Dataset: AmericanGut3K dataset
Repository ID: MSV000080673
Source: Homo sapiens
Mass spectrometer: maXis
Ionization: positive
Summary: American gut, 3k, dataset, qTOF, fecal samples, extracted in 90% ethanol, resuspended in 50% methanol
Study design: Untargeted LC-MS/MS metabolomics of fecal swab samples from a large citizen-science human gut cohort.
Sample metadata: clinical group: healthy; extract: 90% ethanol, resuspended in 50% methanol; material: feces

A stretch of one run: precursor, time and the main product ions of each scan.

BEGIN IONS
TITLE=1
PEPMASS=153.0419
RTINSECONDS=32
97.0053 5
106.9914 4
110.0346 14
116.9319 3
129.9853 4
132.1678 4
134.8869 4
136.0191 10
146.9943 5
153.0416 100
END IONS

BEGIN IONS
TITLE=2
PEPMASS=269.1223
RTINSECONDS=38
95.0614 13
99.0637 15
136.0633 19
136.9305 6
152.0588 14
157.0550 8
175.0659 100
176.0613 20
208.0772 7
244.9797 9
END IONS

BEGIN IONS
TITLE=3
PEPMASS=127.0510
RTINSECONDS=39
84.9590 32
99.0038 9
127.0516 100
END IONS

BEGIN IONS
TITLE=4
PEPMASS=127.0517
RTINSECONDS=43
80.9922 5
82.0643 4
84.0803 5
84.9606 12
86.0568 7
109.0416 6
116.9692 4
127.0501 100
END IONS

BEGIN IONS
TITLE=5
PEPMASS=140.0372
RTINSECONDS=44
80.9456 18
81.0313 7
112.0781 16
115.9721 7
116.9663 7
121.9662 5
126.9738 9
130.1751 16
140.0360 100
END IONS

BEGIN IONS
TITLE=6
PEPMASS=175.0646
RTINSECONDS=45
80.9486 5
88.9521 5
99.0642 16
113.0611 6
128.9885 7
133.0471 8
144.0497 9
159.0361 5
173.0784 11
175.0662 100
END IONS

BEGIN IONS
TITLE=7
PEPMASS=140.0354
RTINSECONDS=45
98.9576 5
116.9684 12
117.9683 5
122.0245 4
140.0349 100
END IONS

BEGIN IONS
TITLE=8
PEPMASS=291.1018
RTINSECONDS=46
84.9587 11
102.0826 12
134.0503 15
166.0480 12
186.1154 13
196.0358 50
197.0447 20
201.0051 12
244.1194 11
291.0986 100
END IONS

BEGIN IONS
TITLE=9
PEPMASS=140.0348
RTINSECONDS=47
80.9444 5
111.9699 6
112.0699 7
116.9675 7
126.9654 10
133.9824 5
136.9630 7
140.0345 100
END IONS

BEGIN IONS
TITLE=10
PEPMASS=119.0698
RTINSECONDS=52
78.9831 42
87.0452 100
95.0074 66
96.9961 48
111.0212 58
119.0713 40
END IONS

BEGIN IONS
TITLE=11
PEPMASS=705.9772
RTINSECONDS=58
171.1056 11
350.9564 11
354.0158 9
484.7390 13
534.3719 9
582.0169 11
602.0152 21
642.9083 9
644.0123 100
705.9788 48
END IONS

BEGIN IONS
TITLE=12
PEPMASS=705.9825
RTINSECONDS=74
198.8805 12
329.9641 15
343.1931 11
422.7735 14
602.0237 41
603.0198 12
622.0224 13
644.0103 100
645.0162 12
705.9811 56
END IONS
